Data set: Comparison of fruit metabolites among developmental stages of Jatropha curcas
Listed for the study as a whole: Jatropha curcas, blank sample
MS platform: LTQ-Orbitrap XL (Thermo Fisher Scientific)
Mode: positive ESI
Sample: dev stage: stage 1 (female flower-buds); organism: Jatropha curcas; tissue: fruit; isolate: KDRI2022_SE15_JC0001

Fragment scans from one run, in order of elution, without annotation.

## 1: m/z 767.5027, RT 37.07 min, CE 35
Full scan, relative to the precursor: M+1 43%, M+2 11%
mass/charge: 749.3799 750.3553 751.3184 739.2732 654.2996 722.2924 731.4238 740.3472 655.3550 723.3372 636.4077 732.4411 609.2183 752.4230 721.2581
I: 1.000 0.408 0.089 0.069 0.048 0.034 0.032 0.032 0.027 0.027 0.021 0.021 0.015 0.013 0.012

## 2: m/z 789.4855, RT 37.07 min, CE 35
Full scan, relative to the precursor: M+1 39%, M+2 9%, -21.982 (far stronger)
mass/charge: 745.4630 746.4954 761.5142 771.5079 717.5195 762.4811 772.5372 727.4412 747.5062 718.5237 728.5438 648.4717 404.4524 773.4515 763.4258 660.6083 743.5172 704.3773 662.5505 719.4534 405.4894 649.4480
I: 1.000 0.394 0.378 0.334 0.149 0.141 0.132 0.083 0.077 0.063 0.043 0.032 0.029 0.028 0.024 0.020 0.019 0.018 0.015 0.015 0.014 0.012

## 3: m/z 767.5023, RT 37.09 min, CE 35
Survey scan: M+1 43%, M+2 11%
mass/charge: 749.3647 750.3537 739.2651 654.2831 731.4714 722.3292 636.3189 723.2715 721.4142 609.2812 655.4315 740.3255 732.4040 637.4186 705.3079 704.2997
I: 1.000 0.303 0.065 0.063 0.054 0.047 0.035 0.027 0.025 0.023 0.022 0.018 0.016 0.014 0.013 0.012

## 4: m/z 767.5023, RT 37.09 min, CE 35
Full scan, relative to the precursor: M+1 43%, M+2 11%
mass/charge: 749.3203 750.3903 739.2480 751.3885 654.3047 722.2997 731.3726 723.3135 740.3428 655.3366 636.3029 732.5219 609.1205 721.2198 637.2994 704.2437 724.3737
I: 1.000 0.383 0.082 0.066 0.059 0.047 0.044 0.036 0.032 0.029 0.023 0.021 0.020 0.018 0.011 0.010 0.010

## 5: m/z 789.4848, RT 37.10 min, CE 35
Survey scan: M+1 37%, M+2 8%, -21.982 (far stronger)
mass/charge: 745.4313 746.4938 761.5103 771.5209 717.4114 762.5146 772.5015 727.4553 747.5518 718.5695 728.5508 648.3696 763.5241 773.5280 704.6426 404.4058 743.4991 660.5432 662.4821 719.5793 675.9099 649.4205
I: 1.000 0.406 0.366 0.343 0.171 0.153 0.130 0.091 0.089 0.053 0.039 0.038 0.032 0.031 0.026 0.023 0.022 0.021 0.015 0.014 0.013 0.011

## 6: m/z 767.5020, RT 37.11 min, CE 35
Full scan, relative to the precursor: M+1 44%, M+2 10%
mass/charge: 749.3627 750.3350 739.2342 654.2126 731.4512 636.3301 722.2877 723.2702 609.2782 721.4429 655.2266 740.4203 637.3615 732.4866 704.1543 705.4861
I: 1.000 0.333 0.081 0.070 0.057 0.041 0.036 0.030 0.022 0.021 0.019 0.018 0.014 0.012 0.012 0.010

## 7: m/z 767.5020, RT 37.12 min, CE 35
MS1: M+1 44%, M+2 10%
mass/charge: 749.3303 750.3588 739.2740 751.4529 654.2546 731.4357 723.3876 636.2881 722.3168 721.5327 740.3694 609.1566 655.3183 637.3776 732.4277 705.3276
I: 1.000 0.397 0.079 0.073 0.069 0.045 0.040 0.032 0.032 0.026 0.025 0.020 0.017 0.016 0.015 0.012

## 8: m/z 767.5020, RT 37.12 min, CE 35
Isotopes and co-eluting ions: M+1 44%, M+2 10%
mass/charge: 749.4084 750.3577 751.3550 739.3491 654.3542 731.5462 740.3675 723.3369 722.3027 655.3347 732.4891 636.3215 752.3886 724.3986 609.2554
I: 1.000 0.441 0.104 0.064 0.049 0.042 0.031 0.031 0.031 0.027 0.021 0.019 0.013 0.012 0.012

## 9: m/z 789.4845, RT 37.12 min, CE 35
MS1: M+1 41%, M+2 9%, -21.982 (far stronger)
mass/charge: 745.5009 746.4588 761.4783 771.4481 762.5207 772.4855 717.5684 727.4645 747.5601 718.5624 404.0194 716.9636 728.4638 773.6317 648.3784 743.3292 763.5312 704.5150 676.3988 662.5098 660.5474 690.5128
I: 1.000 0.386 0.357 0.321 0.147 0.141 0.113 0.094 0.073 0.058 0.045 0.044 0.036 0.034 0.028 0.028 0.026 0.025 0.018 0.018 0.015 0.011

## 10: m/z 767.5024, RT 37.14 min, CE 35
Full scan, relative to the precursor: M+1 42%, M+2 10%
mass/charge: 749.3652 750.4210 654.2547 739.2260 731.4293 636.3770 722.3830 723.3211 721.6635 609.1747 740.2545 732.3276 655.2874 704.2026 705.3636 637.2842
I: 1.000 0.342 0.077 0.062 0.053 0.035 0.033 0.028 0.028 0.025 0.023 0.021 0.021 0.014 0.012 0.010

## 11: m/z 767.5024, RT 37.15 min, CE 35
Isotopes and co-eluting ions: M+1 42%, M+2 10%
mass/charge: 749.3533 750.3680 739.2567 751.4739 654.2867 731.4017 740.3146 723.3132 722.2198 636.3322 655.2812 732.3351 721.2949 609.1788 705.3550 668.2871 637.3199
I: 1.000 0.375 0.085 0.075 0.068 0.048 0.035 0.035 0.034 0.026 0.024 0.020 0.020 0.014 0.011 0.011 0.010

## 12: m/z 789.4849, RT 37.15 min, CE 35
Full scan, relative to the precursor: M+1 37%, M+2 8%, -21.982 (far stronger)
mass/charge: 745.4395 746.5408 761.5066 771.5206 717.4231 772.4919 762.4714 727.4462 747.5602 718.5008 728.4725 648.4122 763.4726 773.5251 743.5334 704.4151 660.4979 676.4620 662.5249 675.5834 719.5064 701.6033
I: 1.000 0.404 0.375 0.353 0.146 0.127 0.127 0.089 0.065 0.059 0.036 0.035 0.031 0.029 0.023 0.022 0.020 0.018 0.017 0.012 0.011 0.010

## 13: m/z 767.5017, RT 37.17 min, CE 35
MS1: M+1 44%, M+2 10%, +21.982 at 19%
mass/charge: 749.3377 750.3808 739.2916 654.2064 731.3928 722.2269 636.2477 723.3177 609.2151 732.4515 655.3755 740.3826 721.1664 637.2810 705.4028 665.2649 704.1697 650.3185
I: 1.000 0.356 0.081 0.067 0.051 0.044 0.038 0.034 0.028 0.024 0.022 0.020 0.019 0.014 0.014 0.011 0.011 0.010

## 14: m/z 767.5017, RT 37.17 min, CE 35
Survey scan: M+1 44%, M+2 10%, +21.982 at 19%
mass/charge: 749.3751 750.3732 654.2844 739.3787 751.3592 731.4119 722.3112 723.3244 732.4987 655.3327 740.2803 636.3387 721.4276 609.3195 724.3980 637.3117 705.2825
I: 1.000 0.370 0.064 0.064 0.055 0.048 0.033 0.031 0.025 0.024 0.024 0.021 0.019 0.016 0.011 0.011 0.010

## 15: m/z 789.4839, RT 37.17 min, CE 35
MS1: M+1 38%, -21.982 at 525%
mass/charge: 745.4598 746.5172 761.5066 771.4401 717.4910 762.4479 772.4694 727.4182 747.4782 718.5198 728.5213 763.5313 648.4176 773.4106 743.4758 704.4125 676.4717 662.5943 719.6188 660.4617 604.5150 690.3831
I: 1.000 0.378 0.348 0.328 0.168 0.136 0.130 0.085 0.073 0.052 0.038 0.037 0.034 0.033 0.028 0.022 0.017 0.015 0.013 0.013 0.012 0.011

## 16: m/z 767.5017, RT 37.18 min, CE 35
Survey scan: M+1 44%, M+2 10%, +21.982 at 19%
mass/charge: 749.3607 750.3404 751.3567 739.2563 654.2822 731.4464 723.3467 740.3013 722.3149 655.3022 636.3290 732.4506 721.4210 609.2513 724.3393 752.3312
I: 1.000 0.413 0.092 0.065 0.050 0.037 0.035 0.032 0.029 0.022 0.020 0.018 0.016 0.013 0.013 0.012

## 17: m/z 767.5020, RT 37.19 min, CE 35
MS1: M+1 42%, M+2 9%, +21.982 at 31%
mass/charge: 749.3285 750.4163 654.2558 739.2526 731.3859 722.3453 636.2673 723.3247 721.3963 655.3242 740.4180 732.4766 609.1140 579.2280 637.2654 704.2689 705.5392 665.2170
I: 1.000 0.315 0.072 0.070 0.056 0.045 0.040 0.030 0.026 0.021 0.021 0.020 0.017 0.012 0.011 0.011 0.011 0.010

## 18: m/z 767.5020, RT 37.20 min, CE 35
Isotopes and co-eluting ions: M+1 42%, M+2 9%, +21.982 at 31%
mass/charge: 749.3401 750.3104 739.2165 751.3980 654.2486 731.4182 722.2512 723.3126 636.2954 655.2780 740.3963 732.4256 609.2879 721.3118 705.3437 637.3211
I: 1.000 0.339 0.078 0.077 0.069 0.047 0.040 0.039 0.029 0.027 0.027 0.020 0.013 0.013 0.012 0.011

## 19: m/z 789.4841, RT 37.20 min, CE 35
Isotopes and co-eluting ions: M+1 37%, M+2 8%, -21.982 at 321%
mass/charge: 745.4766 746.5099 761.4626 771.4756 717.5193 762.4852 772.4631 727.4788 747.5131 718.5237 728.4671 648.4362 763.4694 773.4896 704.4623 743.4797 662.4824 660.4882 676.4348 649.3973 719.5734 604.5494
I: 1.000 0.375 0.345 0.332 0.151 0.142 0.133 0.091 0.090 0.055 0.037 0.030 0.030 0.027 0.023 0.023 0.022 0.021 0.016 0.013 0.012 0.012

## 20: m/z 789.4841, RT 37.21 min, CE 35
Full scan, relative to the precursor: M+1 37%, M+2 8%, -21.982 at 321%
mass/charge: 746.5414 745.7402 772.4955 762.5157 747.4883 718.5025 761.5733 728.5114 771.4661 773.5108 763.4831 717.4597 744.6345 649.4446 727.4538 719.5189 705.5547 729.6115 648.3847 676.4033 677.4431 661.4910
I: 1.000 0.446 0.431 0.426 0.177 0.168 0.128 0.097 0.081 0.063 0.059 0.056 0.042 0.038 0.024 0.022 0.021 0.019 0.018 0.017 0.017 0.014

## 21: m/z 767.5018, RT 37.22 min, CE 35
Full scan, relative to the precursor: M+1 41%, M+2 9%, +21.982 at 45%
mass/charge: 749.3278 750.3522 654.2624 739.2862 731.3757 722.2433 636.2812 723.3201 740.3115 655.4506 732.4587 609.3080 705.3681 721.2532 704.2728 666.3354 579.1179 637.3541 668.3544
I: 1.000 0.358 0.079 0.066 0.055 0.048 0.035 0.031 0.025 0.024 0.020 0.019 0.017 0.017 0.014 0.013 0.012 0.012 0.010

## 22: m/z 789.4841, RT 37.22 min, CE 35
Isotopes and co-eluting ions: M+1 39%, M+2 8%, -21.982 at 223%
mass/charge: 745.4912 746.5070 761.4656 771.4647 772.4716 717.5046 762.4487 727.5037 747.5803 718.5482 728.5223 648.3837 773.4841 763.4569 704.4911 743.5401 662.4678 660.4614 675.5503 649.5342 719.6166 688.3461
I: 1.000 0.349 0.328 0.317 0.129 0.128 0.125 0.081 0.079 0.051 0.038 0.034 0.027 0.025 0.025 0.018 0.017 0.013 0.013 0.012 0.012 0.011

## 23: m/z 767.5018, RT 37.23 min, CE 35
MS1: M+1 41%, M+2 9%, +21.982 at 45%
mass/charge: 749.3705 750.3680 654.2681 739.3439 751.3561 731.4662 722.3004 723.2922 740.3467 636.3306 732.4711 655.2746 721.4380 609.4863 704.2966 705.3127
I: 1.000 0.340 0.070 0.059 0.058 0.042 0.037 0.037 0.025 0.021 0.019 0.019 0.017 0.013 0.012 0.011

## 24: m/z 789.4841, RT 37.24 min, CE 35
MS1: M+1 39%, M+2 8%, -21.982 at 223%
mass/charge: 746.5242 772.5028 762.5218 745.6556 747.5483 718.5255 761.8555 728.4935 763.5679 771.8353 773.5729 744.4629 649.3932 717.5121 705.4913 719.5325 677.3477 727.5687 729.4523 676.4995 661.6030
I: 1.000 0.349 0.325 0.150 0.149 0.122 0.095 0.095 0.067 0.057 0.051 0.033 0.026 0.026 0.017 0.016 0.015 0.014 0.013 0.011 0.010

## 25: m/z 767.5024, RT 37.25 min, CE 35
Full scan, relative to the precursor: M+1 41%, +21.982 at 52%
mass/charge: 749.3550 750.4404 739.2914 654.2875 731.4078 723.3234 636.2943 722.3270 721.5970 732.4334 740.3015 655.2750 609.2938 704.1937 705.4280 637.3655
I: 1.000 0.314 0.079 0.070 0.056 0.037 0.036 0.034 0.031 0.023 0.020 0.018 0.017 0.013 0.012 0.011

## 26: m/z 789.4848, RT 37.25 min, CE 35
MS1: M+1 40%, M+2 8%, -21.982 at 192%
mass/charge: 745.4420 746.4882 771.4678 761.5099 717.5188 762.5018 772.4781 727.4077 747.4664 718.5601 728.4743 648.4465 773.5228 763.5463 743.4965 704.4193 662.5402 660.4678 676.3824 719.5656 716.5727 649.3898
I: 1.000 0.375 0.336 0.331 0.149 0.137 0.126 0.074 0.073 0.054 0.037 0.034 0.033 0.033 0.020 0.018 0.018 0.017 0.015 0.013 0.012 0.011

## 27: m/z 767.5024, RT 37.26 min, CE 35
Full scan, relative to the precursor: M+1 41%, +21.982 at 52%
mass/charge: 749.3664 750.3525 751.3213 739.3218 654.2982 731.4234 722.2902 723.3245 636.2336 740.3254 655.2592 732.5433 609.2751 721.3659 705.3019 637.3213 704.3791
I: 1.000 0.369 0.079 0.078 0.065 0.044 0.043 0.038 0.024 0.024 0.023 0.020 0.020 0.014 0.011 0.011 0.010

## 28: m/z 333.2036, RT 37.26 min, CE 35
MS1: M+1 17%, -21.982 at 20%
mass/charge: 315.2026 247.0785 264.1260
I: 1.000 0.350 0.065

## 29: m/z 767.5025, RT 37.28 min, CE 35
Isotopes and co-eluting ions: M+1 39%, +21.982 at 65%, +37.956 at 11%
mass/charge: 749.3145 750.3234 739.2053 654.2759 731.4000 636.2628 722.2935 723.3432 609.2370 740.4023 655.3423 732.4484 721.1788 704.2338 705.2661 637.3100
I: 1.000 0.351 0.070 0.064 0.058 0.048 0.046 0.031 0.025 0.025 0.017 0.017 0.016 0.014 0.011 0.011

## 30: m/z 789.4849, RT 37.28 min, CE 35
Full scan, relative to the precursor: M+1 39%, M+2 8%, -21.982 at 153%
mass/charge: 745.4988 761.4446 746.5038 771.4514 762.5091 717.5267 772.5019 727.4616 747.4573 718.5331 728.5364 763.5881 773.4717 648.4696 704.5558 743.5186 676.4694 649.5118 662.6196 675.5888 604.5155 661.8344
I: 1.000 0.369 0.364 0.337 0.153 0.151 0.143 0.082 0.068 0.057 0.051 0.029 0.028 0.028 0.026 0.024 0.015 0.015 0.014 0.013 0.013 0.013

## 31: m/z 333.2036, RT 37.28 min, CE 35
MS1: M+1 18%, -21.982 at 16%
mass/charge: 315.1533 247.1706 316.2736 264.1199 275.2376 248.2005 296.9275 265.2462
I: 1.000 0.386 0.198 0.083 0.049 0.048 0.015 0.010

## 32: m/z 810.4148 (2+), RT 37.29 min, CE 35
mass/charge: 736.3799 680.1365 736.9883 802.1210 1164.4961 788.2012 666.0885 1165.5117 1221.5344 722.3656 1065.4055 723.0585 994.3853 1222.5876 1066.4819 801.3593 793.1693 308.2068 456.2022 727.6870 1166.5930 793.9086
I: 1.000 0.905 0.766 0.630 0.315 0.285 0.213 0.204 0.143 0.143 0.124 0.106 0.090 0.076 0.069 0.058 0.057 0.046 0.040 0.038 0.032 0.029

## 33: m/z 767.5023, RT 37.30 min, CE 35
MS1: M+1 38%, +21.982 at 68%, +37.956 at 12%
mass/charge: 749.3118 750.3526 654.2750 739.2436 731.3566 722.3216 723.3625 636.2459 740.3737 721.4681 609.2689 732.3855 655.4399 705.4097 637.4076 665.3871 704.2673 610.3358
I: 1.000 0.319 0.077 0.073 0.053 0.043 0.035 0.031 0.027 0.024 0.023 0.022 0.020 0.017 0.016 0.012 0.012 0.010

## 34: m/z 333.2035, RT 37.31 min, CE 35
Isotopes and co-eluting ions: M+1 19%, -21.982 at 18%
mass/charge: 315.2138 247.2280 316.2366 264.2410 248.2751 275.1454 245.0928
I: 1.000 0.374 0.195 0.057 0.053 0.048 0.010

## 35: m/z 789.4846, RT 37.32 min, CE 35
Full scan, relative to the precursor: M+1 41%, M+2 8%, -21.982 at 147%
mass/charge: 745.4442 746.4793 761.5136 771.4647 717.4937 762.5482 772.4863 727.4775 747.5781 718.5297 648.4603 728.5226 773.5361 704.4683 763.6015 743.4954 662.4614 660.5203 676.4816 675.7089 719.6124 649.4718
I: 1.000 0.399 0.375 0.347 0.159 0.147 0.131 0.092 0.080 0.053 0.040 0.035 0.028 0.025 0.024 0.024 0.021 0.017 0.015 0.013 0.011 0.011

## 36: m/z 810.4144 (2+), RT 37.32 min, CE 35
mass/charge: 736.3875 802.0273 737.0206 679.9144 680.5215 1164.4686 722.6269 788.1099 665.9567 1165.4900 1065.4989 1221.4958 666.5663 994.4561 1222.5586 1066.4692 793.1700 728.0251 793.7839 555.2805 308.2950 1166.5317
I: 1.000 0.766 0.688 0.579 0.395 0.352 0.236 0.221 0.202 0.191 0.150 0.131 0.105 0.095 0.087 0.076 0.067 0.060 0.045 0.042 0.040 0.040

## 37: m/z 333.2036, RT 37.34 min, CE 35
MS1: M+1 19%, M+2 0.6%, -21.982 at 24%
mass/charge: 315.1996 247.1314 316.1791 248.2507 264.1872 275.2753 290.2218 297.1607 136.9325 151.0352
I: 1.000 0.406 0.240 0.064 0.043 0.035 0.014 0.013 0.011 0.010

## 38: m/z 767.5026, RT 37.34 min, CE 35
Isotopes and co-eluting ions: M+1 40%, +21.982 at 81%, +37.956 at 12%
mass/charge: 749.3801 750.4241 654.2820 739.3224 731.4283 722.2631 636.2938 723.2535 740.3448 732.3275 609.3450 721.3353 655.2908 637.3389 705.3961 704.2389 579.1840
I: 1.000 0.321 0.077 0.071 0.058 0.045 0.038 0.031 0.023 0.021 0.018 0.018 0.017 0.014 0.013 0.012 0.011

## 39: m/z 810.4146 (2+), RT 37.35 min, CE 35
mass/charge: 736.6507 680.0406 1164.5204 737.6019 788.0602 802.0435 1165.5244 681.0446 1065.4424 666.4523 722.4276 723.0363 1221.5367 665.7891 789.0004 1222.5308 793.6109 1066.4464 1166.4512 727.9664 792.8516 801.3629
I: 1.000 0.498 0.198 0.185 0.142 0.126 0.117 0.105 0.084 0.077 0.076 0.068 0.068 0.064 0.054 0.047 0.047 0.043 0.040 0.037 0.037 0.037

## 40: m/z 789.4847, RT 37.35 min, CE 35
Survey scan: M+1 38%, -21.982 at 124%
mass/charge: 745.4951 761.4524 771.4348 746.4911 717.5038 762.4714 772.4150 727.4289 718.5385 648.4484 743.5218 704.5966 728.5460 716.7249 660.4416 662.4535 676.5453 690.4698 649.4830
I: 1.000 0.356 0.326 0.239 0.127 0.096 0.088 0.082 0.034 0.031 0.022 0.020 0.018 0.015 0.015 0.014 0.013 0.011 0.010

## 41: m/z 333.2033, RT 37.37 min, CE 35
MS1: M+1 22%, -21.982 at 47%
mass/charge: 315.1821 247.1616 316.2506 248.1843 264.2225 287.1168 257.0346 297.0151 151.1468 265.1083
I: 1.000 0.338 0.204 0.040 0.039 0.024 0.014 0.012 0.010 0.010

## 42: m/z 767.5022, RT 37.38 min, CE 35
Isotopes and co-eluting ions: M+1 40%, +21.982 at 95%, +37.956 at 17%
mass/charge: 749.2869 750.3579 739.2881 654.2623 731.3649 722.2876 636.2684 723.3392 609.2813 721.3054 732.4831 655.3723 740.3109 637.3329 704.2766 665.2410 705.4656
I: 1.000 0.324 0.074 0.069 0.060 0.051 0.036 0.028 0.022 0.019 0.019 0.019 0.016 0.014 0.012 0.012 0.011

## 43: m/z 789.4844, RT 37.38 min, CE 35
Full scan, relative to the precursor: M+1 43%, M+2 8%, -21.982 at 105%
mass/charge: 745.4366 761.5431 771.5115 746.4797 717.4892 772.5438 727.4437 762.5566 718.5333 648.4218 728.4821 743.5504 704.4475 660.5777 662.5109 676.4396 716.2802 701.5793 675.5779
I: 1.000 0.366 0.334 0.245 0.132 0.083 0.081 0.077 0.040 0.035 0.025 0.025 0.018 0.016 0.015 0.012 0.012 0.011 0.011

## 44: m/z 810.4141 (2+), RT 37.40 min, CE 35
mass/charge: 736.3892 737.0641 680.0820 1164.5240 666.1473 801.7573 1165.5642 787.8828 681.0897 788.5983 723.1279 1221.4896 1065.4696 1222.5817 722.3812 793.6235 737.9905 994.3454 1066.5128 727.7398 1166.5558 792.7972
I: 1.000 0.917 0.914 0.322 0.223 0.203 0.195 0.169 0.152 0.151 0.138 0.127 0.123 0.115 0.108 0.107 0.073 0.069 0.064 0.058 0.046 0.044

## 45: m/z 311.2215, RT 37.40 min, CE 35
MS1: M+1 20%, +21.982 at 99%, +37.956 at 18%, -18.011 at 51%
mass/charge: 293.1823 275.2450 223.1197 171.0724 294.1827 282.0392 268.0630 246.1562 125.0623 276.3315 257.2454 244.1476 284.1479
I: 1.000 0.229 0.126 0.117 0.076 0.036 0.024 0.024 0.016 0.016 0.015 0.012 0.011

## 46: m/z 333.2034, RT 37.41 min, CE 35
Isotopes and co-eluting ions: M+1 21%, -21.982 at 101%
mass/charge: 315.1987 247.1382 316.2213 248.1568 151.0740 275.2259 297.0645 264.2614 277.1383
I: 1.000 0.292 0.216 0.040 0.034 0.025 0.016 0.013 0.012

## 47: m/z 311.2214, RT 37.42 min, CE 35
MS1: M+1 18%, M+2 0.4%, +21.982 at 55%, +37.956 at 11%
mass/charge: 293.2172 275.2043 223.1351 171.0935 294.1540 276.2133 282.1113 246.0785 257.2411 268.0303 125.0608 224.1447 284.0244
I: 1.000 0.209 0.109 0.107 0.101 0.030 0.029 0.019 0.018 0.018 0.015 0.011 0.010

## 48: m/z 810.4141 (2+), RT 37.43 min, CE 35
mass/charge: 737.0445 736.3588 680.0395 1164.4266 801.7552 666.1216 1165.4600 788.4738 680.9977 722.3383 1221.5879 723.1007 787.7951 1065.3975 792.8598 793.5539 1066.4312 994.4289 667.0513 1222.6162 1166.5862 456.1938
I: 1.000 0.807 0.722 0.279 0.221 0.200 0.176 0.164 0.153 0.148 0.147 0.142 0.127 0.116 0.081 0.078 0.070 0.061 0.060 0.057 0.051 0.049

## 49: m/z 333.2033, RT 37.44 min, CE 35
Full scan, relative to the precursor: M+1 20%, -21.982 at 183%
mass/charge: 315.1606 316.3079 247.0969 248.2092 313.9991 245.1560 318.0003 151.1395 287.0429 324.0325 264.2047
I: 1.000 0.212 0.203 0.036 0.021 0.018 0.016 0.016 0.014 0.013 0.011

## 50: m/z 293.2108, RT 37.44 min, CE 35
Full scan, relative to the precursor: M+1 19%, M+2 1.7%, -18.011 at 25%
mass/charge: 275.2185 171.1716 257.2295 223.2254 145.0923 149.1747 125.0690 229.2076 159.2004 163.1605 123.1533 169.1777 135.1349 107.0994 247.1815
I: 1.000 0.101 0.091 0.087 0.037 0.036 0.023 0.018 0.017 0.015 0.012 0.011 0.011 0.011 0.011

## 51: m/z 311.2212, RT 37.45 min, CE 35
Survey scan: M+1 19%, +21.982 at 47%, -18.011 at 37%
mass/charge: 293.2217 275.2255 223.1484 171.0402 294.2209 282.0957 276.3109 125.0608 267.9327 246.1625 257.2808 224.1373
I: 1.000 0.244 0.131 0.118 0.116 0.027 0.025 0.017 0.017 0.016 0.012 0.012

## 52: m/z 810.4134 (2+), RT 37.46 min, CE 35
mass/charge: 736.6111 680.5464 679.7467 1164.4695 737.5801 788.1247 1165.5129 802.0485 1065.5619 1221.5249 666.6624 723.0421 665.8502 722.3947 1166.5613 728.1356 801.4297 793.4651 994.4276 1222.5215 1066.5146 308.2484
I: 1.000 0.296 0.245 0.188 0.142 0.131 0.119 0.115 0.095 0.085 0.083 0.076 0.071 0.061 0.047 0.043 0.042 0.042 0.042 0.037 0.030 0.030

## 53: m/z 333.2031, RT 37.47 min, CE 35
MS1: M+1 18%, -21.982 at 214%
mass/charge: 315.1857 316.2997 247.0860 248.1967 275.2231 277.1191 151.1804 287.3312 264.2163 159.1312 226.1229 245.1220 297.1941 323.3847 199.2290 251.0698 257.3074 251.9895
I: 1.000 0.233 0.221 0.034 0.034 0.025 0.025 0.023 0.021 0.016 0.014 0.014 0.014 0.013 0.013 0.012 0.010 0.010

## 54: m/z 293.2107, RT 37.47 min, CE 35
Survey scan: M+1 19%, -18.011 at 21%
mass/charge: 275.2127 171.0577 223.1394 257.2584 149.0978 239.2701 145.1774 125.1343 229.2779 159.1536 163.1868 133.0775 107.0302 135.0511 153.1563 169.1914
I: 1.000 0.106 0.087 0.083 0.037 0.033 0.030 0.023 0.022 0.016 0.013 0.012 0.010 0.010 0.010 0.010

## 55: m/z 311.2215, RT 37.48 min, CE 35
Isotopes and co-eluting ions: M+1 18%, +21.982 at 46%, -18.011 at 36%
mass/charge: 293.2157 275.2452 223.1420 171.0258 294.2036 282.0518 276.2486 245.9731 267.9066 257.2988 125.0684 239.2671
I: 1.000 0.229 0.115 0.110 0.086 0.027 0.024 0.021 0.017 0.016 0.016 0.011

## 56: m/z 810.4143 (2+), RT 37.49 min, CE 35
mass/charge: 736.4008 737.0125 680.5422 679.7944 1164.4290 788.1436 722.6381 666.0510 1165.4318 802.1229 1065.4685 1221.4655 793.1860 738.0126 1222.5649 1166.4990 994.4648 1066.4442 727.6944 789.0773 801.3864 794.0071
I: 1.000 0.881 0.465 0.409 0.247 0.241 0.219 0.218 0.191 0.187 0.141 0.120 0.115 0.103 0.077 0.074 0.071 0.064 0.061 0.059 0.058 0.058

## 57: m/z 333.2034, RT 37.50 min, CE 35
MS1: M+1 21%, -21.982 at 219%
mass/charge: 315.1686 316.1512 247.0899 275.3323 245.2395 248.0764 276.8006 287.1333
I: 1.000 0.184 0.172 0.032 0.029 0.023 0.019 0.014

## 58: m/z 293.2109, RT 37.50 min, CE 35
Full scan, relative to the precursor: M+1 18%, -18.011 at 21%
mass/charge: 275.2132 171.0477 257.2106 223.2181 145.1110 239.1613 149.1549 125.1239 229.2086 159.1922 163.1517 133.1456 169.0872 147.1689 107.1055
I: 1.000 0.094 0.089 0.080 0.037 0.036 0.035 0.025 0.024 0.017 0.014 0.012 0.012 0.011 0.010

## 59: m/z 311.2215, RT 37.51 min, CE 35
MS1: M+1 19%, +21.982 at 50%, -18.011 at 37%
mass/charge: 293.1885 275.1827 223.1671 171.1056 294.2810 282.0207 246.1222 276.3089 267.9173 257.2590 224.1822 244.1849
I: 1.000 0.229 0.129 0.119 0.108 0.038 0.027 0.026 0.020 0.019 0.012 0.012

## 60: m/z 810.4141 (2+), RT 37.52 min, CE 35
mass/charge: 736.3812 737.1291 680.5205 679.8115 1164.4082 788.0886 666.1160 801.7580 1165.5272 722.6049 1065.4470 1221.5620 793.1691 789.0523 994.4402 1066.5430 681.5106 794.2161 1222.5183 1166.5229 727.7059 723.6094
I: 1.000 0.995 0.568 0.460 0.354 0.288 0.228 0.219 0.199 0.197 0.137 0.136 0.112 0.090 0.085 0.081 0.072 0.071 0.069 0.060 0.049 0.045

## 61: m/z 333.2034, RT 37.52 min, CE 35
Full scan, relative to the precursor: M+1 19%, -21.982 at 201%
mass/charge: 315.1833 316.1985 247.0865 275.1642 151.0959 297.1123 248.1805 244.9910 313.3251 221.2523 289.1692 215.1720
I: 1.000 0.171 0.161 0.040 0.030 0.023 0.020 0.018 0.016 0.016 0.015 0.011

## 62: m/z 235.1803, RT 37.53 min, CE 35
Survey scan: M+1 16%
mass/charge: 86.0732 166.1040 87.0857 151.0332 221.1355
I: 1.000 0.821 0.492 0.095 0.031

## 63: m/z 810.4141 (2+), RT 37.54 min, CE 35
mass/charge: 736.3431 737.0424 680.5364 679.8420 1164.4291 801.7618 722.5746 1165.4642 788.5562 1065.3741 1221.4672 787.7932 665.8809 666.5628 793.1475 1066.4209 1222.6119 737.9608 794.1015 727.6132 1166.5420 681.5570
I: 1.000 0.798 0.547 0.430 0.321 0.253 0.209 0.190 0.152 0.138 0.132 0.123 0.107 0.106 0.096 0.090 0.085 0.080 0.076 0.065 0.064 0.061
